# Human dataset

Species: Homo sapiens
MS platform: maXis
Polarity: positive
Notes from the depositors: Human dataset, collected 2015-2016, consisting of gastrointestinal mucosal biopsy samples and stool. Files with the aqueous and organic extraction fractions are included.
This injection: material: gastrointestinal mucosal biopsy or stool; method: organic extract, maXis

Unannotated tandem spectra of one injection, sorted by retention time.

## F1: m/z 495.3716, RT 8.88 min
{"ions": [[267.164,100],[303.184,93],[285.173,93],[304.187,38],[268.167,25],[230.221,21],[321.200,20],[229.217,19],[151.073,19],[479.346,15],[322.342,14],[269.168,13],[231.034,11],[266.209,10],[182.163,10],[286.182,10],[157.054,10],[246.019,9]]}

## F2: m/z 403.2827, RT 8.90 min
{"ions": [[151.076,100],[191.108,17],[403.285,15],[123.079,10],[177.094,6],[285.172,6],[152.080,6],[205.124,6],[303.186,6],[150.066,5],[175.110,5],[245.943,3],[267.163,3],[131.973,3],[317.178,3],[369.254,2],[387.293,2],[117.959,2]]}

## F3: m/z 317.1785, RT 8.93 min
{"ions": [[317.179,100],[110.977,12],[245.099,10],[279.126,10],[109.100,9],[193.118,8],[215.106,7],[155.006,7],[165.022,7],[221.083,7],[169.052,7],[227.096,6],[315.169,6],[105.000,6],[159.118,6],[116.042,6],[217.067,6],[252.119,6]]}

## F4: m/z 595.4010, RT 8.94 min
{"ions": [[317.178,100],[335.188,51],[318.181,21],[336.192,11],[301.200,7],[319.182,4],[358.203,3],[337.194,2],[255.000,2],[470.269,2],[345.190,2],[359.222,2],[339.183,1],[471.264,1],[536.286,1],[593.389,1],[302.201,1],[220.070,1]]}

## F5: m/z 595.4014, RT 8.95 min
{"ions": [[317.179,100],[335.189,66],[318.182,25],[336.190,10],[301.203,6],[319.185,4],[302.200,3],[337.189,2],[358.209,2],[318.395,2],[338.277,2],[255.002,1],[392.125,1],[110.976,1],[231.048,1],[119.091,1],[391.133,1],[308.166,1]]}

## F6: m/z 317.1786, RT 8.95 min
{"ions": [[317.178,100],[241.112,15],[110.978,15],[181.064,10],[98.973,9],[181.993,9],[237.146,8],[281.150,8],[261.117,8],[109.103,8],[122.074,8],[121.100,7],[207.070,7],[133.031,7],[147.033,7],[157.094,7],[199.062,7],[227.093,7]]}

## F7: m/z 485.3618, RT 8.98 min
{"ions": [[160.076,100],[485.357,95],[468.355,15],[161.076,12],[261.195,12],[177.101,10],[124.041,10],[225.186,10],[483.362,9],[161.135,9],[287.179,9],[175.152,9],[111.115,8],[132.088,8],[187.033,8],[281.095,8],[321.186,8],[110.106,7]]}

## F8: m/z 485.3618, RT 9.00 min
{"ions": [[160.076,100],[485.359,74],[189.165,12],[178.108,12],[467.368,9],[161.079,8],[483.387,6],[177.100,6],[197.189,6],[148.071,5],[190.167,5],[396.337,5],[135.080,5],[175.149,5],[262.129,5],[131.086,5],[223.141,5],[197.995,5]]}

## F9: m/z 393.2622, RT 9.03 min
{"ions": [[393.261,100],[175.157,19],[143.084,17],[245.075,17],[297.995,17],[187.149,17],[177.165,16],[107.087,16],[314.298,15],[353.960,14],[131.088,14],[218.218,14],[199.149,13],[325.248,13],[300.001,13],[179.034,13],[251.160,12],[121.102,12]]}

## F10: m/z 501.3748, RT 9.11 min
{"ions": [[501.378,100],[131.087,10],[133.105,8],[455.003,8],[138.980,8],[167.006,8],[397.275,8],[265.711,8],[405.301,7],[349.240,7],[178.036,7],[229.155,7],[201.129,7],[360.207,6],[119.087,6],[205.106,6],[161.131,6],[201.982,6]]}

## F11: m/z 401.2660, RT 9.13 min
{"ions": [[401.268,100],[115.963,73],[117.959,40],[119.955,36],[395.967,23],[98.960,18],[159.972,18],[373.962,18],[397.965,18],[126.970,17],[311.948,17],[337.985,17],[299.976,16],[317.181,16],[161.964,15],[161.136,15],[150.957,14],[239.030,14]]}

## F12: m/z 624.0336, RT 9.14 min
{"ions": [[622.030,100],[540.006,12],[477.989,4],[558.015,4],[393.971,3],[475.993,3],[455.987,2],[624.035,2],[413.977,2],[415.972,2],[351.961,2],[331.954,2],[541.009,2],[289.944,1]]}

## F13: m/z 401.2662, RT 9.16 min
{"ions": [[401.265,100],[117.958,11],[293.175,10],[373.962,10],[149.990,8],[311.190,7],[119.955,7],[341.241,5],[393.982,5],[232.934,5],[329.196,5],[399.314,5],[278.966,4],[397.955,4],[353.942,4],[115.962,4],[191.025,4],[200.032,3]]}

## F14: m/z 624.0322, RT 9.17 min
{"ions": [[622.029,100],[540.005,12],[477.989,4],[558.016,4],[475.992,3],[393.970,3],[455.987,2],[624.032,2],[415.971,2],[331.953,2],[541.008,2],[413.975,2],[351.960,1]]}

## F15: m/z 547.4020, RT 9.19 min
{"ions": [[311.188,100],[293.180,61],[329.201,37],[312.192,24],[294.181,12],[155.010,12],[545.399,9],[295.184,7],[330.206,6],[494.005,5],[219.101,5],[273.150,5],[313.188,5],[352.222,5],[414.093,5],[202.110,4],[254.062,4],[397.266,4]]}

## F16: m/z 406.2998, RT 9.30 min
{"ions": [[299.186,100],[317.198,54],[406.299,39],[281.180,38],[337.205,20],[303.072,18],[107.043,17],[318.196,17],[168.915,16],[187.092,16],[235.107,16],[123.121,15],[300.203,15],[145.099,14],[121.099,13],[195.916,13],[225.124,13],[255.030,12]]}

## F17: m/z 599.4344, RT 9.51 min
{"ions": [[337.206,100],[319.195,59],[338.208,21],[320.198,14],[355.218,10],[303.215,4],[339.209,3],[356.219,3],[321.230,3],[360.221,2],[322.230,2],[596.322,1],[283.040,1],[319.397,1],[597.401,1],[341.199,1],[558.016,1]]}

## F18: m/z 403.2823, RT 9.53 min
{"ions": [[403.281,100],[337.206,15],[319.195,14],[343.263,4],[115.965,4],[345.979,3],[400.884,2],[150.134,2],[254.139,2],[179.023,2],[320.145,2],[155.004,2],[152.993,2],[327.995,2],[121.106,2],[109.098,2],[245.925,2],[333.954,2]]}

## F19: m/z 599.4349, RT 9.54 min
{"ions": [[337.206,100],[319.195,68],[338.208,26],[320.198,17],[355.215,15],[321.230,3],[356.220,3],[360.223,3],[303.218,3],[339.208,3],[321.200,2],[322.224,1],[323.185,1],[323.232,1],[597.415,1]]}

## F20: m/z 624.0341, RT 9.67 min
{"ions": [[622.031,100],[540.007,12],[477.991,5],[558.017,4],[393.971,3],[475.994,3],[455.988,2],[413.978,2],[624.034,2],[331.955,2],[415.973,2],[541.007,1],[351.962,1]]}

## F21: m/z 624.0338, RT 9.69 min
{"ions": [[622.030,100],[540.006,12],[477.989,5],[558.016,4],[393.971,3],[475.993,3],[415.973,2],[624.034,2],[413.976,2],[455.988,2],[331.955,2],[541.009,2],[289.943,1],[351.960,1]]}

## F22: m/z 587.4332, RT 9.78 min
{"ions": [[337.206,100],[319.197,86],[558.016,40],[355.213,27],[585.408,18],[317.221,16],[475.271,14],[335.087,13],[101.063,12],[95.084,12],[319.057,12],[317.140,11],[401.337,11],[475.384,11],[524.191,11],[153.023,11],[473.169,11],[555.460,11]]}

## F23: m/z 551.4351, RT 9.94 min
{"ions": [[331.217,100],[313.205,94],[295.196,57],[332.219,47],[257.246,35],[294.228,23],[296.196,20],[119.085,18],[485.354,16],[294.738,14],[188.028,14],[314.212,13],[548.046,12],[350.234,12],[258.250,12],[349.227,12],[315.205,12],[495.010,12]]}

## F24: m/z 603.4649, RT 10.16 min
{"ions": [[339.221,100],[321.209,58],[357.232,46],[340.224,21],[358.236,11],[322.214,10],[341.226,3],[601.412,3],[362.239,3],[323.206,3],[247.135,3],[401.215,3],[177.138,2],[247.247,2],[279.212,2],[180.106,2],[281.111,2],[259.131,2]]}

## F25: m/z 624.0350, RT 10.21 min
{"ions": [[622.032,100],[540.006,13],[477.990,5],[558.017,4],[393.971,3],[455.988,2],[475.994,2],[624.034,2],[541.007,2],[413.977,2],[415.973,2],[331.954,1],[351.960,1]]}

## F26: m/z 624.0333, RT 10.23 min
{"ions": [[622.030,100],[540.006,11],[477.989,4],[558.016,4],[393.971,3],[475.993,3],[455.986,3],[624.032,2],[413.977,2],[541.007,2],[415.972,1],[331.954,1],[289.943,1],[351.961,1]]}

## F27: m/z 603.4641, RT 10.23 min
{"ions": [[339.221,100],[321.211,68],[357.231,30],[340.225,28],[322.211,14],[341.224,8],[309.119,7],[358.238,6],[362.234,5],[339.275,3],[323.219,3],[596.408,3],[322.099,2],[342.261,2],[339.160,2],[324.206,2],[465.236,2],[313.207,2]]}

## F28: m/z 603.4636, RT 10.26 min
{"ions": [[339.221,100],[321.210,50],[357.230,26],[340.223,24],[309.122,14],[322.216,10],[321.119,7],[358.232,6],[321.164,4],[601.410,4],[323.240,4],[323.214,4],[362.238,3],[299.135,3],[119.084,3],[287.206,3],[277.130,3],[291.083,3]]}

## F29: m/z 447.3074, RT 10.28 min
{"ions": [[447.307,100],[151.077,14],[125.022,10],[160.079,9],[387.289,8],[189.099,8],[434.158,8],[206.096,7],[252.020,7],[408.321,7],[375.251,6],[147.113,6],[388.294,6],[136.077,6],[339.217,6],[109.095,6],[426.253,6],[120.075,5]]}

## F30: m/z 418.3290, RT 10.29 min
{"ions": [[418.328,100],[154.080,12],[189.129,11],[120.083,10],[199.025,9],[153.086,9],[191.146,9],[357.229,9],[339.216,8],[205.131,8],[101.949,8],[175.075,8],[127.011,8],[122.061,8],[140.996,8],[158.993,8],[195.969,8],[133.098,8]]}

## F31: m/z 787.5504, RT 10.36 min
{"ions": [[787.545,100],[413.261,9],[414.271,8],[357.281,6],[162.141,5],[376.324,5],[125.008,5],[481.367,5],[358.310,5],[630.208,5],[558.404,4],[177.106,4],[187.147,4],[312.292,4],[327.235,4],[503.351,4],[261.225,4],[762.222,4]]}

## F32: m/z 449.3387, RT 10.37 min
{"ions": [[449.337,100],[447.307,15],[243.867,13],[321.208,11],[357.166,11],[380.249,10],[135.117,10],[357.235,10],[205.126,9],[167.076,9],[72.899,9],[263.194,9],[386.965,8],[394.348,8],[128.070,8],[214.049,8],[381.309,7],[402.276,7]]}

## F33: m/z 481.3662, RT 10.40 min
{"ions": [[481.364,100],[339.230,26],[317.988,11],[357.233,11],[479.346,10],[373.989,10],[154.969,9],[212.091,9],[341.221,9],[233.865,9],[209.082,9],[417.389,9],[167.051,7],[349.026,7],[340.732,7],[223.200,7],[111.082,7],[147.058,7]]}

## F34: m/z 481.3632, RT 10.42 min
{"ions": [[481.364,100],[179.108,11],[343.377,10],[148.088,10],[170.003,9],[228.078,9],[357.228,9],[197.043,9],[244.149,9],[301.177,9],[322.209,9],[171.000,9],[327.234,9],[321.212,8],[463.333,8],[337.170,8],[478.321,8],[260.896,8]]}

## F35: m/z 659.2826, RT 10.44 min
{"ions": [[659.282,100],[217.119,20],[339.226,17],[391.162,16],[115.969,13],[163.137,13],[344.920,13],[562.388,13],[185.894,13],[657.453,13],[117.093,12],[307.233,12],[148.070,12],[245.126,12],[337.173,12],[175.037,12],[189.011,12],[188.109,12]]}

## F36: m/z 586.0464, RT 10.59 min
{"ions": [[299.139,100],[558.022,37],[300.144,31],[586.050,31],[475.999,18],[165.091,16],[393.972,15],[485.277,15],[559.015,14],[378.370,13],[183.952,12],[235.215,12],[559.205,12],[164.918,12],[455.992,12],[287.170,11],[391.268,11],[545.357,11]]}

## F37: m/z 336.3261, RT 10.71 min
{"ions": [[336.327,100],[280.264,20],[252.234,19],[263.243,15],[182.158,13],[154.119,13],[147.117,12],[98.062,12],[107.064,11],[125.101,11],[162.103,11],[170.154,11],[244.063,11],[128.118,11],[138.102,10],[334.313,10],[149.141,9],[226.015,9]]}

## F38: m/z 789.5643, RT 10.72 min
{"ions": [[789.565,100],[415.281,7],[115.073,6],[397.274,6],[233.190,5],[369.357,5],[357.281,5],[322.193,4],[177.093,3],[255.877,3],[349.230,3],[271.111,3],[513.303,3],[713.435,3],[182.938,3],[433.301,3],[340.278,3],[776.436,3]]}

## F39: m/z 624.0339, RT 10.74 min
{"ions": [[622.031,100],[540.006,13],[477.990,5],[558.017,5],[475.994,3],[393.971,3],[624.033,3],[455.988,2],[415.974,2],[413.977,2],[541.009,2],[331.955,1],[351.961,1]]}

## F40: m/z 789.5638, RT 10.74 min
{"ions": [[789.563,100],[415.282,9],[397.278,6],[358.279,5],[671.650,5],[344.907,4],[259.254,4],[413.268,4],[97.062,3],[771.393,3],[305.145,3],[514.820,3],[184.074,3],[204.096,3],[432.266,3],[451.742,3],[182.126,3],[257.105,3]]}

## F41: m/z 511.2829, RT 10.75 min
{"ions": [[142.940,100],[144.937,15],[105.068,13],[370.651,13],[213.013,12],[155.016,11],[381.325,11],[144.814,10],[473.321,10],[339.304,10],[411.320,10],[119.087,9],[368.153,9],[384.245,9],[390.096,9],[142.888,9],[144.078,9],[161.129,9]]}

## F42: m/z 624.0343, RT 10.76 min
{"ions": [[622.031,100],[540.007,13],[477.990,5],[558.017,5],[393.971,3],[475.993,3],[455.987,3],[624.035,2],[541.009,2],[415.973,2],[331.955,2],[413.978,2],[351.962,1],[289.944,1]]}

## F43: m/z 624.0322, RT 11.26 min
{"ions": [[622.029,100],[540.006,13],[477.989,5],[558.015,5],[475.992,4],[393.969,3],[624.032,2],[455.986,2],[415.972,2],[331.954,2],[413.976,2],[541.008,1],[351.959,1],[289.944,1]]}

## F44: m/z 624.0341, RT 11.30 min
{"ions": [[622.030,100],[540.007,14],[477.990,5],[558.018,4],[475.994,4],[393.971,3],[455.988,3],[624.034,2],[413.978,2],[415.971,2],[541.011,2],[331.955,2],[351.960,1],[289.945,1],[353.959,1]]}

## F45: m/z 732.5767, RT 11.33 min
{"ions": [[414.302,100],[415.301,38],[339.266,24],[321.254,22],[432.311,17],[211.153,17],[158.082,16],[229.157,15],[229.202,15],[201.163,15],[244.209,15],[256.085,13],[117.091,13],[340.270,12],[169.130,12],[730.972,12],[616.400,12],[174.136,11]]}

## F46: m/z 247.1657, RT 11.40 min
{"ions": [[124.086,100],[148.086,35],[107.059,34],[125.090,15],[165.110,13],[189.117,13],[188.153,11],[120.079,7],[204.115,7],[219.873,7],[100.951,6],[149.080,6],[220.171,6],[187.112,5],[150.068,5],[174.118,5],[227.096,5],[125.991,5]]}

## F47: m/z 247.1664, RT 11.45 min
{"ions": [[124.086,100],[148.087,19],[165.116,15],[125.090,11],[149.087,8],[189.109,7],[107.963,7],[194.085,7],[244.037,7],[120.048,7],[155.075,6],[110.066,6],[163.094,6],[175.096,6],[193.963,6],[124.118,6],[217.964,6],[133.167,5]]}

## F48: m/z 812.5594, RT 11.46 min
{"ions": [[552.529,100],[553.532,54],[554.527,21],[809.064,17],[233.177,14],[165.167,13],[357.135,12],[606.951,12],[673.439,12],[144.075,12],[809.566,12],[304.817,11],[405.783,11],[794.539,11],[448.257,10],[808.518,10],[284.296,10],[244.168,10]]}

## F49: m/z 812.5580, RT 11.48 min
{"ions": [[552.531,100],[553.536,55],[326.303,26],[284.300,15],[117.099,12],[454.281,10],[563.327,10],[809.051,10],[184.077,10],[345.104,9],[670.703,9],[266.282,9],[619.017,9],[217.186,9],[254.252,9],[110.104,8],[808.530,8],[519.392,8]]}

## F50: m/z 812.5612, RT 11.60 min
{"ions": [[552.534,100],[553.536,43],[326.303,28],[809.555,22],[289.000,11],[554.539,11],[535.516,11],[268.261,10],[389.725,10],[292.189,10],[519.326,10],[420.320,10],[810.229,9],[427.190,9],[317.157,9],[389.164,9],[673.496,9],[144.065,8]]}

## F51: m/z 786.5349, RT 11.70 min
{"ions": [[786.535,100],[563.366,14],[184.070,14],[563.306,14],[413.272,13],[186.128,13],[122.068,12],[505.350,12],[144.989,12],[259.138,12],[271.154,12],[267.886,11],[340.096,11],[507.992,11],[147.033,11],[197.116,11],[564.379,11],[407.651,10]]}

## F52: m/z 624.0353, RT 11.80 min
{"ions": [[622.031,100],[540.006,11],[477.990,4],[558.016,4],[475.995,3],[393.971,3],[455.987,3],[413.978,2],[624.033,2],[541.008,2],[415.972,2],[351.959,1],[331.954,1]]}

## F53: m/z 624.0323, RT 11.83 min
{"ions": [[622.028,100],[540.005,13],[477.988,5],[558.015,5],[475.992,4],[393.969,3],[455.986,3],[413.975,3],[624.032,2],[331.954,2],[541.007,2],[415.971,1],[289.943,1]]}

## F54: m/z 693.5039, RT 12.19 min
{"ions": [[693.505,100],[321.239,18],[690.968,18],[690.469,16],[313.197,15],[655.267,14],[525.805,13],[367.222,12],[396.882,12],[215.151,11],[632.427,11],[425.273,11],[691.973,11],[691.497,10],[244.187,10],[412.233,10],[490.781,10],[669.965,10]]}

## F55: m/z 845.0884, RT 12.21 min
{"ions": [[845.082,100],[527.239,15],[157.102,15],[291.228,14],[192.964,14],[619.407,14],[388.372,14],[348.297,13],[641.382,13],[314.283,12],[571.827,12],[739.639,12],[166.090,12],[264.186,11],[821.526,11],[371.231,11],[157.124,11],[680.447,11]]}

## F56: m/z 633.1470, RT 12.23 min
{"ions": [[633.144,100],[357.065,27],[299.062,22],[227.038,21],[301.067,17],[287.008,17],[358.066,17],[225.066,15],[247.015,15],[300.069,14],[594.421,14],[621.274,13],[98.102,12],[227.066,12],[631.490,12],[269.997,11],[356.070,11],[585.368,11]]}

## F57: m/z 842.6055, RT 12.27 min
{"ions": [[447.293,100],[117.088,76],[233.182,75],[175.134,62],[796.533,62],[157.103,58],[838.629,55],[738.501,51],[147.062,50],[574.761,50],[166.091,48],[737.503,48],[176.132,45],[331.201,45],[673.951,45],[679.445,45],[160.144,45],[465.361,44]]}

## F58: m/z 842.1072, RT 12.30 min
{"ions": [[505.331,100],[117.090,75],[157.120,71],[389.248,69],[173.156,66],[175.135,62],[264.190,52],[108.092,50],[737.494,50],[756.022,48],[228.148,48],[393.263,45],[790.531,42],[171.114,41],[135.007,40],[147.952,40],[144.076,39],[176.146,39]]}

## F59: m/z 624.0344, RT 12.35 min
{"ions": [[622.030,100],[540.006,11],[477.989,4],[558.015,4],[393.971,3],[455.987,3],[624.034,2],[475.994,2],[413.976,2],[415.973,2],[331.954,2],[541.008,2],[351.960,1],[289.943,1]]}

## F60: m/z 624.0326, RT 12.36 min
{"ions": [[622.030,100],[540.006,11],[477.989,5],[558.015,4],[475.992,3],[393.971,3],[624.034,2],[455.987,2],[541.010,2],[331.954,2],[413.977,2],[415.972,2],[351.959,2]]}

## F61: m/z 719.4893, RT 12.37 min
{"ions": [[719.488,100],[717.147,98],[717.480,85],[716.817,41],[157.124,29],[612.402,27],[568.675,27],[177.173,25],[446.738,25],[622.019,24],[534.377,24],[135.076,21],[717.829,21],[461.792,21],[117.073,20],[175.125,20],[254.199,20],[307.102,20]]}

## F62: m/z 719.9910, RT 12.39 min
{"ions": [[719.993,100],[716.804,46],[717.144,34],[389.745,22],[534.847,18],[435.943,18],[187.123,17],[125.132,17],[105.073,15],[161.136,15],[712.222,14],[344.226,14],[248.990,13],[668.439,13],[195.148,12],[417.920,12],[664.411,12],[717.472,12]]}

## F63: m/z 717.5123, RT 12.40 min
{"ions": [[205.142,100],[465.365,91],[243.985,89],[165.101,86],[477.694,86],[582.684,83],[416.310,82],[313.195,80],[447.319,73],[353.257,72],[487.302,70],[311.252,69],[387.242,68],[414.312,68],[505.974,68],[133.086,66],[461.278,66],[432.261,65]]}

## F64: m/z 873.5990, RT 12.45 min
{"ions": [[873.598,100],[117.094,18],[184.079,16],[679.465,15],[505.338,13],[563.378,12],[674.922,11],[331.210,11],[843.164,11],[591.576,10],[630.355,10],[871.865,10],[702.516,10],[870.585,10],[433.876,10],[441.449,10],[99.078,9],[108.083,9]]}

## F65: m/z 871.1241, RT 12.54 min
{"ions": [[273.186,100],[117.090,86],[389.256,78],[828.300,72],[677.522,67],[349.263,65],[173.124,56],[678.455,56],[351.248,55],[588.948,55],[708.336,55],[278.216,53],[175.133,52],[621.420,52],[186.125,51],[447.299,50],[506.316,50],[582.162,50]]}

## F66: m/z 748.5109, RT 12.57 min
{"ions": [[748.509,100],[178.114,21],[581.344,17],[101.059,17],[367.714,16],[552.054,14],[360.210,14],[331.185,13],[679.459,13],[607.409,13],[196.960,13],[746.166,12],[157.119,11],[621.840,11],[412.244,11],[487.331,11],[460.296,11],[737.496,11]]}

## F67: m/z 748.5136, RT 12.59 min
{"ions": [[748.512,100],[409.767,18],[558.037,16],[235.160,11],[447.791,11],[746.498,11],[205.143,11],[467.302,10],[498.967,10],[429.280,10],[527.687,10],[475.301,9],[206.134,9],[135.117,9],[185.125,9],[439.307,9],[251.127,8],[527.359,8]]}

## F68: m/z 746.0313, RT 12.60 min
{"ions": [[157.121,100],[596.745,65],[308.237,64],[166.087,62],[447.313,56],[471.275,53],[337.276,52],[429.288,51],[507.364,51],[381.737,50],[687.437,50],[231.143,49],[360.227,49],[722.078,47],[337.247,45],[604.529,44],[118.094,43],[358.205,43]]}

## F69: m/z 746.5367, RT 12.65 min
{"ions": [[117.091,100],[395.270,92],[157.122,82],[721.479,81],[215.170,77],[166.087,68],[186.122,63],[731.945,63],[331.250,62],[436.276,61],[727.972,61],[733.233,60],[613.398,58],[702.526,56],[253.201,55],[359.709,55],[519.957,55],[583.392,55]]}

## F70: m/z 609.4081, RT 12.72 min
{"ions": [[609.408,100],[438.293,18],[351.202,17],[563.380,17],[467.836,17],[447.292,17],[331.212,16],[135.008,16],[505.328,16],[400.765,15],[135.115,14],[380.244,14],[244.168,13],[409.762,13],[167.905,13],[554.862,13],[315.168,12],[166.089,12]]}

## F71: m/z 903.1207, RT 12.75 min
{"ions": [[903.123,100],[900.621,16],[680.464,16],[244.168,16],[679.462,15],[854.588,15],[291.215,14],[225.139,12],[429.288,12],[389.252,12],[448.274,12],[115.073,12],[184.075,12],[259.201,12],[561.356,12],[274.163,11],[322.220,11],[603.764,11]]}

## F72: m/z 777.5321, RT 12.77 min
{"ions": [[777.536,100],[115.073,17],[157.123,15],[775.113,13],[215.165,12],[708.496,12],[640.099,11],[94.073,11],[214.142,10],[561.372,10],[261.183,10],[429.290,10],[716.448,10],[185.136,9],[299.078,9],[184.887,9],[354.805,9],[231.119,8]]}

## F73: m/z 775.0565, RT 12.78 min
{"ions": [[158.132,100],[660.679,91],[76.027,88],[313.199,81],[524.985,81],[429.305,78],[771.173,78],[206.142,77],[285.010,75],[771.549,75],[351.279,72],[233.172,70],[277.148,70],[320.969,70],[449.293,69],[759.479,69],[215.170,67],[182.962,66]]}

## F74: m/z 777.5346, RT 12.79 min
{"ions": [[777.533,100],[157.122,21],[519.322,10],[219.163,6],[307.213,5],[635.379,5],[177.114,5],[545.374,5],[775.538,5],[387.243,5],[697.124,5],[157.099,4],[206.139,4],[371.247,4],[478.248,4],[99.078,4],[275.186,4],[502.864,4]]}
